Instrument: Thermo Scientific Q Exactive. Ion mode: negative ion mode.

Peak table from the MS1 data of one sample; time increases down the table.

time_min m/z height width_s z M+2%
4.40 977.274 1.7e5 4 - -
4.40 426.184 1.3e5 5 - -
4.40 865.533 1.3e5 5 - -
4.41 73.029 5.7e5 3 - -
4.41 166.017 1.5e5 22 - -
4.41 406.420 8.8e5 2 1 -
4.41 313.099 3.8e5 8 - -
4.41 86.025 1.7e5 77 - -
4.41 345.087 1.2e5 11 - -
4.42 150.056 3.0e5 12 - -
4.42 251.037 2.0e5 6 - -
4.42 243.027 1.6e5 4 - -
4.42 178.051 1.3e5 16 - -
4.43 241.030 3.3e5 10 - -
4.43 243.046 2.3e5 11 - -
4.43 315.096 1.7e5 6 - -
4.43 366.248 1.5e5 7 - -
4.43 166.050 1.4e5 5 - -
4.43 333.110 1.5e5 8 - -
4.43 190.970 1.3e5 10 - -
4.44 204.043 2.6e5 9 - -
4.45 365.246 8.2e5 8 - -
4.45 393.277 5.1e5 8 1 42
4.45 367.243 3.5e5 8 - -
4.45 101.669 1.4e5 4 - -
4.45 172.098 1.2e5 12 - -
4.45 277.122 1.5e5 6 - -
4.46 404.150 1.5e5 9 - -
4.46 144.045 7.4e5 4 - -
4.46 329.152 4.4e5 13 1 41
4.46 96.969 3.7e5 22 - -
4.47 119.017 7.5e5 4 - -
4.47 73.029 6.2e5 5 - -
4.47 152.996 1.1e5 5 - -
4.47 147.032 1.8e5 9 - -
4.47 166.051 1.6e5 9 - -
4.47 332.915 1.4e5 12 - -
4.47 222.990 1.3e5 6 - -
4.47 813.341 1.1e5 6 - -
4.48 792.530 5.4e5 9 1 -
4.48 198.954 3.9e5 13 - -
4.48 175.001 2.7e5 11 - -
4.48 106.041 2.2e5 1 - -
4.48 98.967 1.6e5 30 - -
4.48 300.968 1.3e5 5 - -
4.48 168.066 9.3e5 11 - -
4.48 89.024 5.3e5 4 - -
4.48 101.060 4.5e5 8 - -
4.48 258.921 1.8e5 8 - -
4.49 94.980 5.5e5 6 - -
4.49 103.040 1.3e5 25 - -
4.49 245.043 1.1e5 3 - -
4.49 402.137 7.3e5 16 - -
4.49 278.974 2.6e5 11 - -
4.49 208.934 2.4e5 12 - -
4.49 311.912 1.4e5 12 - -
4.49 389.139 1.2e5 9 - -
4.50 121.040 3.1e5 14 - -
4.50 118.030 2.8e5 19 - -
4.50 404.134 2.5e5 15 - -
4.50 502.156 1.9e5 12 - -
4.50 275.981 1.8e5 10 - -
4.50 409.176 8.6e5 15 - -
4.50 119.017 7.1e5 36 - -
4.50 94.925 6.9e5 6 - -
4.50 445.143 3.8e5 18 - -
4.50 794.528 2.0e5 7 - -
4.50 464.126 1.8e5 13 - -
4.50 101.669 1.6e5 8 - -
4.51 276.977 5.6e5 11 - -
4.51 816.574 2.1e5 8 1 -
4.51 403.140 2.0e5 13 - -
4.51 187.051 1.1e5 7 - -
4.51 73.029 6.1e5 3 - -
4.51 312.908 4.3e5 11 1 38
4.51 330.918 3.7e5 10 - -
4.51 252.941 2.2e5 10 - -
4.51 96.922 1.4e5 5 - -
4.51 488.169 1.3e5 13 - -
4.52 85.999 6.2e5 8 - -
4.52 135.045 2.5e5 12 - -
4.53 70.946 6.5e5 7 - -
4.54 134.047 4.6e5 8 - -
4.54 219.175 1.9e5 105 1 -
4.54 126.905 5.4e5 4 - -
4.54 398.104 1.2e5 15 - -
4.55 850.320 8.5e5 19 - -
4.55 144.045 5.5e5 7 - -
4.55 852.319 3.6e5 19 - -
4.55 115.040 2.5e5 11 - -
4.55 85.999 6.3e5 3 - -
4.55 886.296 3.8e5 13 - -
4.56 72.943 6.1e5 6 - -
4.56 83.025 2.5e5 7 - -
4.56 157.123 5.2e5 81 - -
4.57 73.029 6.2e5 2 - -
4.57 406.915 2.8e5 2 - -
4.57 96.922 1.7e5 9 - -
4.57 89.024 5.8e5 44 1 -
4.57 135.971 1.8e5 68 - -
4.58 101.024 4.5e5 48 - -
4.58 407.424 2.1e5 2 - -
4.58 96.009 1.3e5 68 - -
4.58 126.905 4.4e5 3 - -
4.59 885.294 4.7e5 24 - -
4.59 886.795 1.2e5 5 - -
4.60 72.943 7.6e5 3 - -
4.61 101.061 4.1e5 96 - -
4.61 402.158 1.4e5 20 - -
4.61 406.436 8.1e5 4 1 -
4.61 71.013 3.9e5 33 - -
4.62 73.029 6.3e5 3 - -
4.62 977.274 1.6e5 17 - -
4.63 87.045 3.2e5 3 1 -
4.63 425.198 1.1e5 19 - -
4.63 126.905 4.6e5 4 - -
4.64 119.976 1.9e5 91 - -
4.64 480.117 2.5e5 21 1 -
4.65 365.178 1.2e5 18 - -
4.65 73.029 6.1e5 2 - -
4.65 94.980 3.5e5 4 - -
4.65 976.270 2.8e5 20 - -
4.65 974.273 2.1e5 16 1 -
4.65 403.152 1.4e5 17 - -
4.66 978.268 1.5e5 16 - -
4.67 401.153 4.9e5 20 - -
4.67 83.025 2.5e5 3 - -
4.67 129.092 2.1e5 60 - -
4.68 141.017 5.3e5 50 - -
4.69 73.029 6.4e5 68 - -
4.69 87.045 3.0e5 3 - -
4.70 115.040 2.1e5 5 - -
4.71 85.999 6.8e5 45 - -
4.71 83.025 2.3e5 23 - -
4.71 406.899 1.5e5 5 - -
4.71 117.019 3.1e5 22 - -
4.72 126.905 4.2e5 152 - -
4.72 87.045 2.9e5 2 - -
4.72 96.969 2.7e5 2 - -
4.74 405.916 2.0e5 2 - -
4.74 96.970 2.4e5 16 - -
4.75 143.107 3.2e5 93 - -
4.75 135.045 2.7e5 63 - -
4.75 115.040 2.2e5 123 - -
4.76 478.120 3.6e5 21 - -
4.76 586.124 1.8e5 20 - -
4.76 535.117 1.1e5 19 - -
4.76 531.123 3.4e5 22 1 98
4.77 407.429 1.5e5 5 - -
4.77 406.437 2.4e5 3 - -
4.79 105.989 1.3e5 95 - -
4.82 144.045 3.0e5 77 - -
4.82 332.059 3.0e5 43 - -
4.85 406.425 3.0e5 7 - -
4.85 584.126 1.2e5 21 - -
4.86 405.897 1.1e5 4 1 -
5.24 226.004 1.2e5 140 - -
5.27 118.001 2.2e5 142 - -
5.31 116.004 3.5e5 143 - -
5.37 224.007 2.5e5 140 - -
5.46 148.040 3.2e5 95 - -
5.48 169.007 1.7e5 146 - -
5.49 171.004 1.7e5 145 - -
5.63 222.010 2.0e5 141 - -
5.76 295.609 2.0e5 69 - -
6.38 153.981 1.5e5 60 - -
6.59 138.056 2.8e5 87 - -
6.59 169.070 4.3e5 83 - -
6.66 166.051 4.7e5 85 - -
6.77 206.040 4.0e5 81 - -
6.82 122.061 1.9e5 82 - -
7.00 294.179 6.1e5 15 1 -
7.02 236.105 2.7e5 16 1 -
7.03 221.154 1.9e5 16 1 -
7.06 801.339 1.2e5 3 - -
7.07 515.326 1.3e5 28 - -
7.08 481.322 1.2e5 24 - -
7.12 676.999 1.1e5 6 - -
7.13 692.004 1.1e5 28 - -
7.13 183.060 1.2e5 57 - -
7.18 286.604 3.3e5 4 2 -
7.18 265.075 1.8e5 8 - -
7.18 327.154 1.5e5 4 - -
7.18 294.601 1.3e5 5 - -
7.18 200.050 1.3e5 7 - -
7.19 328.161 5.5e5 3 2 -
7.19 461.249 4.9e5 3 2 -
7.19 341.170 3.3e5 4 2 -
7.19 83.025 3.1e5 9 - -
7.19 329.170 2.6e5 3 - -
7.19 348.177 2.5e5 3 2 -
7.19 241.030 2.0e5 8 - -
7.19 243.046 1.4e5 8 - -
7.19 327.959 1.3e5 3 - -
7.19 478.294 5.4e5 4 1 -
7.19 122.976 4.8e5 10 - -
7.19 406.167 4.3e5 5 1 -
7.19 528.308 4.1e5 4 1 -
7.19 626.346 3.4e5 3 1 -
7.19 488.247 2.7e5 3 1 -
7.19 580.361 2.5e5 4 1 -
7.19 189.004 2.5e5 4 - -
7.19 546.314 2.3e5 4 - -
7.19 467.155 2.0e5 3 - -
7.19 343.149 2.0e5 3 - -
7.19 923.503 1.9e5 5 1 -
7.19 697.357 1.8e5 4 - -
7.19 509.343 1.8e5 4 - -
7.19 446.201 1.7e5 3 - -
7.19 490.264 1.6e5 4 - -
7.19 327.181 1.6e5 4 - -
7.19 226.012 1.4e5 7 - -
7.19 592.225 1.3e5 3 - -
7.19 242.176 1.3e5 5 - -
7.19 334.162 1.2e5 2 - -
7.19 210.983 1.2e5 5 - -
7.19 144.045 1.1e5 6 - -
7.19 436.216 1.1e5 2 - -
7.19 270.618 1.1e5 3 - -
7.20 476.278 6.9e5 4 1 -
7.20 410.200 5.1e5 4 1 -
7.20 604.317 3.7e5 4 1 -
7.20 117.019 3.7e5 5 - -
7.20 208.986 3.3e5 10 - -
7.20 526.293 2.4e5 4 - -
7.20 498.262 1.8e5 4 - -
7.20 460.216 1.7e5 3 - -
7.20 885.549 1.5e5 5 1 -
7.20 339.145 1.5e5 3 - -
7.20 572.348 1.4e5 4 - -
7.20 462.232 1.4e5 4 - -
7.20 558.756 1.4e5 2 - -
7.20 412.216 1.3e5 4 - -
7.20 857.517 1.2e5 5 - -
7.20 349.167 1.1e5 3 - -
7.20 317.160 4.8e5 4 1 -
7.20 336.159 4.4e5 5 2 -
7.20 643.288 3.9e5 4 1 -
7.20 319.176 3.2e5 6 - -
7.20 436.244 2.5e5 4 - -
7.20 504.309 2.2e5 4 - -
7.20 335.152 2.1e5 4 - -
7.20 514.657 2.1e5 2 - -
7.20 528.284 1.8e5 4 - -
7.20 645.303 1.6e5 4 - -
7.20 620.336 1.3e5 4 - -
7.20 464.247 1.3e5 3 - -
7.20 448.216 1.2e5 3 - -
7.21 433.236 6.3e5 5 1 -
7.21 508.340 6.2e5 5 - -
7.21 544.317 5.5e5 5 1 -
7.21 568.267 4.6e5 5 1 -
7.21 544.267 3.4e5 4 1 -
7.21 460.246 2.4e5 3 - -
7.21 481.236 2.4e5 3 1 -
7.21 161.009 2.1e5 4 - -
7.21 134.894 1.9e5 7 - -
7.21 438.261 1.7e5 5 - -
7.21 171.056 1.3e5 4 - -
7.21 140.986 1.2e5 7 - -
7.21 228.043 1.1e5 4 - -
7.21 258.055 1.1e5 4 - -
7.21 305.160 5.3e5 5 - -
7.21 457.236 5.1e5 4 1 -
7.21 226.996 4.4e5 14 - -
7.21 409.236 3.3e5 5 - -
7.21 142.998 3.1e5 11 - -
7.21 576.286 2.6e5 5 1 -
7.21 206.082 2.0e5 5 - -
7.21 228.993 1.3e5 9 - -
7.21 412.246 1.3e5 5 - -
7.21 271.041 1.3e5 5 - -
7.22 297.118 3.5e5 5 - -
7.22 331.176 2.2e5 6 - -
7.22 260.104 2.2e5 5 - -
7.22 496.268 2.1e5 4 - -
7.22 314.081 1.9e5 4 - -
7.22 606.310 1.8e5 4 - -
7.22 466.293 1.5e5 4 - -
7.22 96.960 1.1e5 8 - -
7.22 435.251 3.5e5 5 - -
7.22 218.034 2.7e5 38 - -
7.22 463.654 1.8e5 6 - -
7.23 595.288 4.1e5 5 - -
7.23 597.304 2.3e5 5 1 -
7.23 224.165 1.5e5 11 - -
7.23 96.970 1.4e5 14 - -
7.23 398.104 1.2e5 5 - -
7.23 201.055 1.2e5 15 - -
7.23 116.972 1.1e5 22 - -
7.24 365.246 1.6e5 4 - -
7.24 100.004 3.3e5 11 - -
7.25 208.934 2.2e5 13 - -
7.25 571.288 1.9e5 5 - -
7.25 596.291 1.2e5 5 - -
7.27 622.997 1.4e5 23 - -
7.28 285.126 4.5e5 7 - -
7.28 245.093 1.2e5 9 - -
7.30 118.041 1.2e5 60 - -
7.30 594.498 1.1e5 6 - -
7.31 160.842 3.3e5 2 - -
7.31 330.919 1.1e5 25 - -
7.34 231.077 4.0e5 12 1 -
7.35 661.275 1.5e5 7 - -
7.36 530.279 3.4e5 8 - -
7.42 162.839 2.7e5 3 - -
7.43 596.495 1.9e5 41 - -
7.44 178.051 3.4e5 7 - -
7.44 70.926 1.2e5 11 - -
7.44 142.917 1.2e5 5 - -
7.44 291.075 1.3e5 20 - -
7.44 140.922 1.2e5 5 - -
7.46 699.325 1.1e5 3 - -
7.47 694.333 1.3e5 4 - -
7.47 534.324 1.3e5 2 - -
7.49 693.335 4.8e5 31 - -
7.49 604.996 1.2e5 20 - -
7.50 695.332 6.4e5 39 - -
7.50 621.998 1.9e5 35 - -
7.50 528.263 1.4e5 9 1 -
7.50 872.674 1.4e5 34 - -
7.50 781.673 1.2e5 27 - -
7.50 697.995 2.0e5 28 - -
7.50 767.334 1.7e5 5 - -
7.51 172.098 2.0e5 9 - -
7.51 335.171 1.5e5 7 - -
7.51 498.262 3.3e5 7 1 32
7.51 570.992 1.6e5 42 - -
7.52 158.082 2.6e5 14 - -
7.52 263.628 1.1e5 9 - -
7.54 464.301 6.1e5 6 1 -
7.54 696.663 4.4e5 41 - -
7.54 783.005 2.7e5 32 - -
7.54 834.676 1.2e5 18 - -
7.54 486.495 1.1e5 28 - -
7.55 517.323 4.2e5 33 - -
7.55 243.062 4.1e5 30 - -
7.55 500.278 3.8e5 7 1 38
7.55 728.670 1.2e5 13 - -
7.56 481.988 2.5e5 26 - -
7.56 408.654 1.8e5 36 - -
7.56 549.995 1.4e5 26 - -
7.56 277.129 1.4e5 8 - -
7.56 837.006 3.2e5 24 - -
7.57 390.986 1.3e5 29 - -
7.58 766.669 1.9e5 6 - -
7.58 479.325 1.7e5 27 - -
7.59 551.327 3.3e5 33 - -
7.59 392.318 1.3e5 10 - -
7.59 501.652 2.6e5 13 - -
7.59 764.671 1.4e5 19 - -
7.60 946.008 1.7e5 12 - -
7.61 137.986 1.9e5 27 - -
7.61 542.493 1.8e5 24 - -
7.61 541.494 1.3e5 29 - -
7.62 246.991 1.5e5 10 - -
7.62 140.924 1.2e5 3 - -
7.62 385.481 3.6e5 39 - -
7.62 447.318 2.4e5 32 - -
7.62 587.994 1.8e5 16 - -
7.63 519.986 2.0e5 38 - -
7.63 412.981 1.9e5 41 - -
7.63 141.029 1.5e5 17 - -
7.63 925.677 1.1e5 18 - -
7.63 87.999 1.1e5 19 - -
7.63 381.487 6.0e5 40 - -
7.63 443.990 3.3e5 33 - -
7.63 658.000 1.6e5 17 - -
7.64 408.987 6.7e5 41 - -
7.64 98.025 3.8e5 16 - -
7.64 783.670 2.3e5 32 - -
7.64 675.002 1.2e5 15 - -
7.64 661.993 1.1e5 9 - -
7.64 427.653 5.5e5 33 - -
7.64 352.989 3.7e5 41 - -
7.65 384.483 6.5e5 39 - -
7.66 141.030 1.2e5 3 - -
7.66 589.325 1.4e5 13 - -
7.66 835.009 1.3e5 15 - -
7.67 71.013 1.5e5 12 - -
7.68 461.990 7.4e5 40 - -
7.68 353.987 7.0e5 39 - -
7.68 695.998 5.8e5 36 - -
7.68 839.003 2.5e5 39 3 -
7.68 543.492 2.1e5 40 - -
7.68 131.035 1.4e5 32 - -
7.68 624.661 1.2e5 9 - -
7.68 490.489 6.1e5 41 - -
7.68 426.988 4.5e5 36 - -
7.69 597.494 1.7e5 41 - -
7.69 146.028 2.5e5 8 - -
7.70 553.324 3.5e5 29 - -
7.70 552.658 3.5e5 38 - -
7.70 425.656 2.1e5 21 - -
7.70 768.000 1.5e5 11 - -
7.70 70.965 1.4e5 17 - -
7.70 143.027 1.4e5 17 - -
7.71 873.339 1.8e5 15 - -
7.71 640.332 1.8e5 28 - -
7.71 785.002 2.6e5 38 - -
